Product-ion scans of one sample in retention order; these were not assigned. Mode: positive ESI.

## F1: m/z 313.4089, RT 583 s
267.1660 1.000
295.1699 0.468
227.1709 0.454
228.1863 0.296
253.1447 0.258
257.1116 0.196
231.1413 0.162
268.1665 0.161
211.1608 0.140
277.1716 0.137

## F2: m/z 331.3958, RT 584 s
313.1975 1.000
314.1839 0.184
267.1840 0.179
295.1655 0.144
227.1553 0.106
277.1835 0.057
225.1881 0.046
228.1664 0.032
296.2319 0.031
257.1263 0.031

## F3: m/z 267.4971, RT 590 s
211.1410 1.000
225.0874 0.484
197.1233 0.292
239.0959 0.146
173.1454 0.143
159.1424 0.129
183.1145 0.102
169.0379 0.094
171.2189 0.092
212.1217 0.074

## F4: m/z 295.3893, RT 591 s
267.1468 1.000
277.1645 0.869
239.1667 0.317
211.0964 0.285
225.0919 0.272
221.0731 0.256
251.1816 0.172
253.1231 0.170
173.0571 0.096
199.1290 0.091

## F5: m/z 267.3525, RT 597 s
211.1209 1.000
225.1269 0.576
197.1309 0.322
173.1395 0.161
171.1095 0.153
159.1513 0.133
239.1203 0.096
155.0957 0.093
169.0802 0.089
183.0063 0.084

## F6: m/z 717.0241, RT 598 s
384.1024 1.000
387.1170 0.638
385.1113 0.587
697.2944 0.350
313.2321 0.343
386.1265 0.272
550.1262 0.251
388.1099 0.229
698.2797 0.171
389.1015 0.152

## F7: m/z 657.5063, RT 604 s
639.2791 1.000
613.2797 0.331
640.2672 0.292
288.0555 0.118
306.0683 0.113
641.2927 0.053
614.2059 0.048
629.3034 0.048
496.2728 0.048
497.3074 0.046

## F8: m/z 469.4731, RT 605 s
343.1246 1.000
387.1024 0.627
447.4307 0.406
447.0282 0.403
446.0787 0.387
345.1479 0.357
437.2169 0.357
447.8697 0.342
448.7203 0.304
389.1195 0.285

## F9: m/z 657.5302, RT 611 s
639.2783 1.000
640.2273 0.434
613.2797 0.299
638.2455 0.200
307.0891 0.121
325.1040 0.107
611.1362 0.106
623.4178 0.103
624.3945 0.100
578.9785 0.091

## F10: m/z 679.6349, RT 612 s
349.0371 1.000
548.2810 0.606
661.2360 0.521
643.1739 0.404
660.2139 0.298
662.3169 0.232
313.1538 0.230
267.1526 0.208
348.0703 0.187
295.1207 0.179

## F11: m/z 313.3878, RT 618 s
267.1696 1.000
295.1611 0.535
227.1660 0.511
228.1674 0.338
257.1348 0.239
211.1529 0.232
253.1650 0.229
268.2103 0.175
231.0955 0.148
225.1181 0.146

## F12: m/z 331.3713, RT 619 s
313.1859 1.000
267.1907 0.182
314.1965 0.157
227.1742 0.143
295.1823 0.143
240.2891 0.076
225.1918 0.050
277.1718 0.042
245.2085 0.041
228.1689 0.040

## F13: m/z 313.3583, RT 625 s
267.1727 1.000
295.1165 0.586
228.1752 0.434
227.1348 0.418
253.2001 0.330
211.1443 0.205
268.1624 0.204
213.1181 0.170
243.1140 0.161
296.3064 0.156

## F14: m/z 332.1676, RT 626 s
313.1680 1.000
240.2552 0.323
314.1627 0.306
295.1492 0.186
267.2141 0.128
227.1665 0.122
277.2240 0.046
228.1635 0.045
245.1562 0.042
225.0851 0.041

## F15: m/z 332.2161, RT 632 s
313.1804 1.000
314.1722 0.202
267.2064 0.147
295.1852 0.131
227.1945 0.105
240.2466 0.087
277.1808 0.041
245.1486 0.033
225.1941 0.033
296.2344 0.031

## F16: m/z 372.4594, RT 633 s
283.2067 1.000
353.2280 0.591
335.2817 0.370
300.2850 0.343
116.1446 0.305
354.3019 0.301
310.2398 0.177
356.0416 0.139
347.7152 0.138
311.1157 0.126

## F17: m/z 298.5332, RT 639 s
279.2232 1.000
163.1364 0.575
280.0531 0.203
268.2211 0.190
280.3045 0.182
237.1532 0.150
185.8961 0.140
219.0843 0.112
229.1770 0.084
251.0215 0.082

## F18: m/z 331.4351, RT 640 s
313.1599 1.000
267.1693 0.169
314.2140 0.155
295.1697 0.132
227.1620 0.129
228.1910 0.044
277.2201 0.039
225.1670 0.038
240.1952 0.036
185.2209 0.026

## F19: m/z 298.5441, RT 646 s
183.1413 1.000
279.1641 0.864
280.1400 0.125
261.2856 0.085
132.0531 0.059
251.2422 0.051
187.2412 0.050
184.0985 0.039
198.0235 0.036
287.9906 0.035

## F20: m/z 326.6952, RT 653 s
186.2226 1.000
267.2258 0.215
187.1385 0.104
295.1780 0.091
277.1135 0.073
228.2018 0.065
227.1549 0.048
171.0777 0.047
268.1741 0.043
225.0607 0.037

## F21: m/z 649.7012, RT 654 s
481.2006 1.000
482.2079 0.227
467.1249 0.055
605.3795 0.055
631.3523 0.053
637.6800 0.045
468.2977 0.034
585.2968 0.032
515.5532 0.029
483.2439 0.029

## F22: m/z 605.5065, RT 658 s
437.1705 1.000
257.0918 0.179
438.2439 0.134
588.3333 0.120
467.0917 0.112
546.1164 0.101
447.2029 0.082
540.0355 0.076
545.8665 0.067
529.9318 0.065

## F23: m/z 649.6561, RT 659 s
481.2200 1.000
482.1856 0.290
467.1781 0.255
592.2280 0.250
632.3658 0.204
603.0779 0.188
631.3295 0.168
512.6520 0.159
442.2548 0.138
468.4179 0.137

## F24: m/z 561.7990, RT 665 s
393.1762 1.000
543.1173 0.870
540.9265 0.594
544.2708 0.515
542.2191 0.504
431.9486 0.494
543.3990 0.399
540.2069 0.362
499.0519 0.352
500.1803 0.337

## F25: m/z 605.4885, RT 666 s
257.0892 1.000
546.1162 0.220
559.9854 0.171
275.1944 0.164
258.0416 0.160
437.2259 0.141
588.1995 0.122
564.0444 0.097
587.3304 0.094
586.2565 0.082

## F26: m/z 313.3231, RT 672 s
267.1515 1.000
227.1585 0.482
295.1516 0.412
228.1577 0.308
253.1718 0.221
277.1381 0.214
257.1286 0.210
211.0989 0.199
225.1734 0.183
187.1106 0.140

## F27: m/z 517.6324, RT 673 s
417.2402 1.000
499.3469 0.832
507.8680 0.684
417.0590 0.657
349.1980 0.611
385.9941 0.597
421.0533 0.536
476.0440 0.525
322.1104 0.523
320.9962 0.510

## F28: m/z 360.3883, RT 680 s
268.3065 1.000
327.2119 0.448
269.3045 0.148
340.2655 0.107
261.9533 0.099
235.2157 0.079
341.2783 0.070
328.1300 0.048
185.1663 0.040
309.0981 0.037

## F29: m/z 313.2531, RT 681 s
267.1774 1.000
295.1691 0.474
227.1356 0.472
253.1826 0.303
228.1418 0.292
211.0964 0.277
277.1484 0.183
225.1265 0.170
199.0972 0.156
171.1282 0.149

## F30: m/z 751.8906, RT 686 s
569.2378 1.000
570.2267 0.376
709.3644 0.074
571.2885 0.050
664.4006 0.041
710.4495 0.036
568.3301 0.034
749.4276 0.032
689.1390 0.030
551.3798 0.030

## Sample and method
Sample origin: Fungi
Instrument: amaZon X
Preparation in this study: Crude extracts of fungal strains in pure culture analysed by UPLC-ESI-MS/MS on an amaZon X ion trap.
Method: UPLC-ESI-MS/MS, amaZon X
Setting: root endosphere isolate
Material: crude extract of pure fungal culture
Title: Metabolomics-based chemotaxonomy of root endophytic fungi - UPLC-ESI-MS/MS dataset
